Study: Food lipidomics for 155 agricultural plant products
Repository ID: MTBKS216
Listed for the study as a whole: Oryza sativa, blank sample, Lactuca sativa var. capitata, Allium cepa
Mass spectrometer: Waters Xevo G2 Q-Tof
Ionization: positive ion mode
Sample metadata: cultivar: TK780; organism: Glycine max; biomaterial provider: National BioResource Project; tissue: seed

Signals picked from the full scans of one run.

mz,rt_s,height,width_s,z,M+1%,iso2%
155.071,64,6.0e2,2,-,-,-
185.118,64,1.2e3,5,-,-,-
255.124,64,1.0e3,3,-,-,-
170.136,64,7.6e2,2,-,-,-
267.189,64,6.4e2,2,-,-,-
213.146,65,9.1e2,3,-,-,-
221.153,65,7.4e2,2,-,-,-
304.171,65,6.9e2,3,-,-,-
153.090,65,1.1e3,5,-,-,-
269.172,65,6.7e2,5,-,-,-
391.275,65,7.8e2,3,-,-,-
297.171,65,6.8e2,2,-,-,-
113.060,65,6.3e2,3,-,-,-
171.147,65,1.4e3,2,-,-,-
139.077,65,9.1e2,16,-,-,-
251.190,66,1.0e3,2,-,-,-
288.185,66,9.6e2,2,-,-,-
209.120,66,9.6e2,2,-,-,-
280.164,66,7.4e2,5,-,-,-
139.112,66,5.7e2,3,-,-,-
139.048,66,9.4e2,4,-,-,-
234.135,66,8.1e2,3,-,-,-
318.190,66,7.7e2,4,-,-,-
285.166,66,7.4e2,4,-,-,-
288.249,66,5.8e2,2,-,-,-
228.198,66,1.7e3,7,-,-,-
244.151,66,1.2e3,1,-,-,-
185.080,66,7.3e2,5,-,-,-
391.290,66,6.4e2,2,-,-,-
267.160,67,9.7e2,3,-,-,-
227.204,67,8.7e2,3,-,-,-
285.170,67,7.5e2,1,-,-,-
187.098,67,7.4e2,3,-,-,-
262.163,67,6.9e2,2,-,-,-
197.153,67,6.8e2,4,-,-,-
125.064,67,5.8e2,2,-,-,-
230.143,67,9.6e2,2,-,-,-
195.116,67,8.6e2,4,-,-,-
195.134,67,8.4e2,2,-,-,-
201.114,67,1.4e3,7,-,-,-
239.128,67,1.2e3,6,-,-,-
193.121,67,7.3e2,4,-,-,-
183.141,67,5.8e2,2,-,-,-
241.144,67,9.8e2,6,-,-,-
139.073,67,8.2e2,3,-,-,-
209.115,67,7.6e2,2,-,-,-
197.157,67,6.4e2,3,-,-,-
169.124,67,5.9e2,5,-,-,-
299.259,67,5.9e2,2,-,-,-
182.190,68,6.2e2,9,-,-,-
281.249,68,5.8e2,4,-,-,-
272.152,68,5.7e2,3,-,-,-
253.179,68,8.4e2,4,-,-,-
255.128,68,7.3e2,3,-,-,-
267.121,68,9.3e2,3,-,-,-
101.061,68,8.0e2,2,-,-,-
111.081,68,6.6e2,14,-,-,-
227.195,68,1.0e3,1,-,-,-
302.194,68,6.6e2,2,-,-,-
134.117,68,5.7e2,3,-,-,-
239.157,69,5.9e2,2,-,-,-
187.091,69,8.0e2,1,-,-,-
262.166,69,7.6e2,2,-,-,-
296.222,69,7.1e2,3,-,-,-
237.182,69,6.9e2,3,-,-,-
211.097,69,1.3e3,12,-,-,-
181.121,69,7.2e2,4,-,-,-
173.082,69,6.4e2,4,-,-,-
147.932,69,2.1e3,32,-,-,-
188.959,70,1.4e3,14,-,-,-
300.188,70,1.0e3,1,-,-,-
243.124,70,8.5e2,2,-,-,-
291.193,70,7.3e2,2,-,-,-
237.148,70,7.3e2,3,-,-,-
293.174,70,7.2e2,4,-,-,-
146.983,70,1.2e3,3,-,-,-
207.159,70,7.7e2,1,-,-,-
255.189,70,6.6e2,2,-,-,-
234.132,70,6.6e2,6,-,-,-
257.209,70,1.2e3,1,-,-,-
211.093,70,8.5e2,5,-,-,-
139.080,70,6.9e2,2,-,-,-
151.097,70,6.8e2,4,-,-,-
304.173,70,6.7e2,2,-,-,-
115.080,70,6.1e2,2,-,-,-
213.112,70,1.5e3,7,-,-,-
300.180,70,8.3e2,3,-,-,-
267.116,70,6.9e2,3,-,-,-
179.145,70,6.3e2,1,-,-,-
185.119,71,1.3e3,5,-,-,-
269.175,71,8.6e2,2,-,-,-
153.094,71,8.2e2,2,-,-,-
225.149,71,6.7e2,6,-,-,-
197.154,71,6.1e2,3,-,-,-
243.122,71,9.5e2,3,-,-,-
228.131,71,6.2e2,5,-,-,-
267.152,71,1.3e3,1,-,-,-
262.164,71,9.6e2,2,-,-,-
215.122,71,8.4e2,1,-,-,-
167.070,71,6.2e2,2,-,-,-
195.132,71,8.6e2,1,-,-,-
391.282,71,7.8e2,1,-,-,-
139.073,71,7.7e2,2,-,-,-
111.081,71,6.4e2,6,-,-,-
271.191,71,6.4e2,1,-,-,-
253.177,71,6.3e2,2,-,-,-
225.113,72,1.3e3,11,-,-,-
190.955,72,1.0e3,2,-,-,-
269.137,72,8.8e2,4,-,-,-
251.124,72,8.0e2,1,-,-,-
193.125,72,7.4e2,1,-,-,-
288.182,72,1.0e3,6,-,-,-
153.089,72,8.8e2,4,-,-,-
119.093,72,7.3e2,1,-,-,-
241.216,72,6.4e2,2,-,-,-
123.085,72,6.0e2,2,-,-,-
155.069,72,1.0e3,1,-,-,-
119.086,73,9.9e2,3,-,-,-
274.165,73,9.4e2,11,-,-,-
269.178,73,7.1e2,3,-,-,-
272.150,73,5.7e2,3,-,-,-
228.196,73,2.0e3,10,-,-,-
213.148,73,1.2e3,4,-,-,-
195.139,73,1.1e3,4,-,-,-
289.192,73,5.9e2,2,-,-,-
134.119,73,5.7e2,4,-,-,-
289.162,73,5.7e2,2,-,-,-
171.149,73,9.8e2,9,-,-,-
239.164,73,8.8e2,2,-,-,-
276.184,73,6.7e2,2,-,-,-
169.121,73,6.7e2,4,-,-,-
107.081,73,5.7e2,2,-,-,-
253.142,73,1.4e3,2,-,-,-
197.153,73,6.6e2,3,-,-,-
257.135,73,6.5e2,2,-,-,-
183.140,73,6.1e2,2,-,-,-
260.150,74,1.2e3,13,-,-,-
195.104,74,9.6e2,3,-,-,-
245.136,74,8.0e2,2,-,-,-
193.137,74,7.3e2,2,-,-,-
103.957,74,6.7e2,2,-,-,-
171.103,74,1.2e3,12,-,-,-
277.217,74,1.7e3,5,-,-,-
157.088,74,1.0e3,7,-,-,-
185.082,74,8.3e2,2,-,-,-
304.179,74,6.6e2,2,-,-,-
195.099,74,7.7e2,3,-,-,-
197.117,75,1.1e3,15,-,-,-
244.158,75,1.1e3,5,-,-,-
139.049,75,1.0e3,4,-,-,-
211.097,75,9.2e2,3,-,-,-
277.188,75,6.8e2,2,-,-,-
141.091,75,1.4e3,12,-,-,-
269.252,75,1.4e3,3,-,-,-
213.113,75,1.2e3,13,-,-,-
209.116,75,1.1e3,5,-,-,-
299.260,75,6.9e2,2,-,-,-
255.194,75,6.5e2,5,-,-,-
271.193,75,1.4e3,2,-,-,-
137.097,75,8.8e2,8,-,-,-
262.166,75,8.8e2,7,-,-,-
181.082,75,8.2e2,1,-,-,-
151.094,75,7.3e2,2,-,-,-
304.168,76,9.1e2,2,-,-,-
155.073,76,7.4e2,3,-,-,-
215.129,76,6.9e2,3,-,-,-
165.090,76,6.8e2,12,-,-,-
188.958,76,2.0e3,11,-,-,-
183.137,76,1.0e3,2,-,-,-
271.156,76,9.4e2,2,-,-,-
269.173,76,8.3e2,3,-,-,-
223.136,76,8.1e2,3,-,-,-
169.124,76,7.1e2,2,-,-,-
229.110,76,6.6e2,3,-,-,-
257.139,76,6.2e2,3,-,-,-
155.107,76,1.4e3,13,-,-,-
225.157,76,7.6e2,2,-,-,-
311.293,77,1.0e3,6,-,-,-
274.167,77,7.5e2,2,-,-,-
255.234,77,6.8e2,1,-,-,-
297.243,77,5.7e2,4,-,-,-
139.110,77,1.2e3,1,-,-,-
225.195,77,7.4e2,1,-,-,-
255.123,77,7.3e2,6,-,-,-
265.143,77,6.1e2,2,-,-,-
189.163,77,6.0e2,3,-,-,-
181.122,77,6.8e2,9,-,-,-
309.206,77,6.3e2,4,-,-,-
241.148,77,5.8e2,3,-,-,-
259.190,77,2.1e3,2,-,-,-
275.255,77,7.7e2,1,-,-,-
225.115,78,1.2e3,2,-,-,-
171.153,78,1.0e3,3,-,-,-
195.122,78,7.1e2,10,-,-,-
303.185,78,6.9e2,2,-,-,-
227.199,78,9.9e2,6,-,-,-
244.155,78,9.8e2,5,-,-,-
199.097,78,8.4e2,7,-,-,-
211.109,78,7.1e2,2,-,-,-
267.121,78,6.7e2,6,-,-,-
241.214,78,6.1e2,6,-,-,-
276.183,78,5.9e2,6,-,-,-
311.185,78,5.8e2,8,-,-,-
288.180,78,1.3e3,8,-,-,-
185.119,78,1.1e3,7,-,-,-
246.174,78,8.1e2,2,-,-,-
293.205,78,7.4e2,3,-,-,-
297.240,78,6.1e2,4,-,-,-
237.147,79,7.6e2,4,-,-,-
229.146,79,1.4e3,4,-,-,-
245.142,79,8.4e2,4,-,-,-
181.119,79,6.4e2,4,-,-,-
248.165,79,6.1e2,3,-,-,-
295.191,79,5.9e2,4,-,-,-
259.189,80,1.9e3,3,-,-,-
318.190,80,6.2e2,8,-,-,-
193.128,80,6.0e2,3,-,-,-
262.162,80,1.2e3,4,-,-,-
127.077,80,7.3e2,5,-,-,-
171.140,80,6.9e2,2,-,-,-
201.113,80,1.3e3,14,-,-,-
199.169,80,1.1e3,6,-,-,-
283.153,80,9.6e2,5,-,-,-
257.129,80,6.3e2,4,-,-,-
272.189,80,6.2e2,5,-,-,-
201.110,81,1.1e3,4,-,-,-
209.119,81,1.0e3,5,-,-,-
171.150,81,9.7e2,5,-,-,-
269.173,81,7.0e2,2,-,-,-
223.132,81,6.4e2,10,-,-,-
153.091,81,9.8e2,3,-,-,-
109.102,81,9.8e2,3,-,-,-
139.051,81,9.3e2,6,-,-,-
213.150,81,9.0e2,7,-,-,-
227.204,81,8.2e2,3,-,-,-
269.143,81,5.7e2,4,-,-,-
251.186,82,1.1e3,2,-,-,-
129.104,82,9.3e2,2,-,-,-
253.214,82,6.1e2,4,-,-,-
241.216,82,6.0e2,1,-,-,-
195.142,82,5.9e2,4,-,-,-
183.102,82,2.1e3,25,-,-,-
229.142,82,1.8e3,4,-,-,-
181.088,82,1.1e3,1,-,-,-
213.146,82,9.9e2,3,-,-,-
391.287,82,5.7e2,3,-,-,-
197.118,82,1.3e3,8,-,-,-
223.095,82,7.1e2,2,-,-,-
228.131,82,6.0e2,3,-,-,-
246.168,82,1.2e3,5,-,-,-
211.096,82,1.2e3,6,-,-,-
260.148,82,1.1e3,7,-,-,-
111.081,82,7.1e2,4,-,-,-
519.331,83,2.0e3,3,-,-,-
188.961,83,1.2e3,1,-,-,-
271.194,83,1.0e3,1,-,-,-
255.158,83,1.5e3,12,-,-,-
218.144,83,9.3e2,2,-,-,-
187.097,83,7.8e2,2,-,-,-
197.158,83,7.5e2,4,-,-,-
301.149,83,6.5e2,2,-,-,-
243.125,83,9.3e2,2,-,-,-
151.104,83,8.0e2,2,-,-,-
301.174,83,5.7e2,2,-,-,-
227.201,83,9.9e2,4,-,-,-
213.148,83,8.3e2,4,-,-,-
187.130,83,7.9e2,4,-,-,-
225.188,83,6.8e2,1,-,-,-
281.161,83,6.4e2,4,-,-,-
213.182,83,5.8e2,1,-,-,-
269.244,84,1.8e3,4,-,-,-
169.122,84,8.1e2,6,-,-,-
269.133,84,7.0e2,3,-,-,-
115.072,84,6.8e2,2,-,-,-
134.118,84,8.0e2,3,-,-,-
139.114,84,7.1e2,2,-,-,-
297.171,84,6.1e2,2,-,-,-
171.102,84,1.1e3,7,-,-,-
239.132,84,1.0e3,7,-,-,-
304.173,84,7.4e2,6,-,-,-
150.028,84,7.2e2,2,-,-,-
123.085,84,6.2e2,2,-,-,-
228.198,85,1.7e3,10,-,-,-
274.167,85,8.4e2,6,-,-,-
201.115,85,8.4e2,6,-,-,-
111.082,85,7.3e2,13,-,-,-
151.095,85,6.0e2,1,-,-,-
255.161,85,1.5e3,2,-,-,-
229.143,85,1.3e3,4,-,-,-
195.134,85,1.2e3,3,-,-,-
271.153,85,7.6e2,4,-,-,-
157.089,85,1.0e3,4,-,-,-
288.184,85,8.9e2,2,-,-,-
234.136,85,6.5e2,3,-,-,-
262.168,86,9.3e2,7,-,-,-
129.100,86,8.4e2,4,-,-,-
318.195,86,7.0e2,2,-,-,-
139.073,86,6.6e2,3,-,-,-
255.119,86,5.9e2,2,-,-,-
280.166,86,1.2e3,2,-,-,-
318.186,86,8.5e2,1,-,-,-
244.152,86,6.7e2,2,-,-,-
293.175,86,6.5e2,4,-,-,-
248.150,86,5.6e2,3,-,-,-
171.148,86,1.3e3,8,-,-,-
195.140,86,7.6e2,3,-,-,-
130.161,86,7.4e2,2,-,-,-
155.105,86,1.5e3,2,-,-,-
299.252,86,7.9e2,3,-,-,-
156.114,86,6.9e2,4,-,-,-
125.099,86,6.8e2,3,-,-,-
269.175,86,6.7e2,4,-,-,-
139.045,87,9.3e2,2,-,-,-
241.144,87,7.9e2,3,-,-,-
107.071,87,6.0e2,2,-,-,-
260.151,87,1.7e3,5,-,-,-
246.167,87,1.4e3,2,-,-,-
139.050,87,1.1e3,7,-,-,-
179.107,87,7.6e2,4,-,-,-
199.099,87,6.6e2,3,-,-,-
153.090,87,1.3e3,2,-,-,-
255.197,87,7.9e2,6,-,-,-
156.074,87,6.0e2,2,-,-,-
228.197,87,1.7e3,6,-,-,-
257.176,87,8.5e2,2,-,-,-
271.157,87,7.0e2,4,-,-,-
304.178,87,7.0e2,4,-,-,-
255.126,88,1.4e3,3,-,-,-
277.215,88,1.3e3,4,1,29,-
267.157,88,1.3e3,2,-,-,-
295.195,88,9.7e2,2,-,-,-
267.121,88,6.3e2,3,-,-,-
187.102,88,6.0e2,4,-,-,-
188.958,88,1.6e3,24,-,-,-
123.081,88,1.6e3,6,-,-,-
253.182,88,8.3e2,4,-,-,-
281.168,88,7.8e2,3,-,-,-
215.128,88,7.3e2,5,-,-,-
271.188,88,6.3e2,3,-,-,-
269.138,88,9.9e2,7,-,-,-
197.155,88,9.9e2,3,-,-,-
241.145,88,9.7e2,6,-,-,-
137.095,88,8.8e2,2,-,-,-
295.225,89,1.5e3,7,1,30,-
170.127,89,1.3e3,2,-,-,-
193.123,89,6.5e2,3,-,-,-
255.201,89,6.5e2,2,-,-,-
251.184,89,1.1e3,10,-,-,-
267.227,89,8.7e2,1,-,-,-
229.107,89,7.6e2,2,-,-,-
199.096,89,7.0e2,8,-,-,-
280.233,89,6.3e2,3,-,-,-
225.151,89,6.1e2,10,-,-,-
201.112,89,1.1e3,20,-,-,-
195.103,89,8.2e2,11,-,-,-
300.181,89,7.3e2,3,-,-,-
215.133,89,6.8e2,2,-,-,-
103.956,89,6.4e2,2,-,-,-
185.118,90,9.9e2,7,-,-,-
274.163,90,9.0e2,4,-,-,-
277.220,90,7.3e2,1,-,-,-
280.163,90,1.0e3,4,-,-,-
255.154,90,1.3e3,2,-,-,-
146.978,90,1.1e3,2,-,-,-
271.152,90,6.9e2,2,-,-,-
221.121,90,6.8e2,1,-,-,-
262.160,91,1.3e3,2,-,-,-
261.242,91,7.1e2,3,-,-,-
237.156,91,6.8e2,2,-,-,-
182.193,91,6.0e2,4,-,-,-
209.117,91,9.4e2,2,-,-,-
702.533,91,7.4e2,2,-,-,-
217.106,91,6.7e2,3,-,-,-
187.102,91,1.2e3,2,-,-,-
195.136,91,1.0e3,5,-,-,-
281.248,91,6.5e2,3,-,-,-
115.076,91,9.4e2,5,-,-,-
257.136,91,5.7e2,5,-,-,-
197.120,92,1.2e3,4,-,-,-
201.116,92,9.7e2,3,-,-,-
262.166,92,8.0e2,4,-,-,-
197.151,92,6.6e2,4,-,-,-
391.294,92,6.3e2,4,-,-,-
171.152,92,1.5e3,5,-,-,-
215.133,92,8.8e2,1,-,-,-
269.248,92,2.1e3,16,-,-,-
239.126,92,1.0e3,7,-,-,-
119.086,92,8.2e2,3,-,-,-
129.103,92,7.3e2,3,-,-,-
113.097,92,6.0e2,3,-,-,-
155.108,92,1.5e3,7,-,-,-
171.102,92,1.2e3,32,-,-,-
318.193,92,9.4e2,4,-,-,-
273.165,92,7.6e2,2,-,-,-
267.162,92,7.3e2,2,-,-,-
243.124,92,6.8e2,7,-,-,-
260.150,93,1.3e3,7,-,-,-
391.283,93,1.2e3,7,1,18,-
150.026,93,8.5e2,2,-,-,-
187.098,93,7.7e2,2,-,-,-
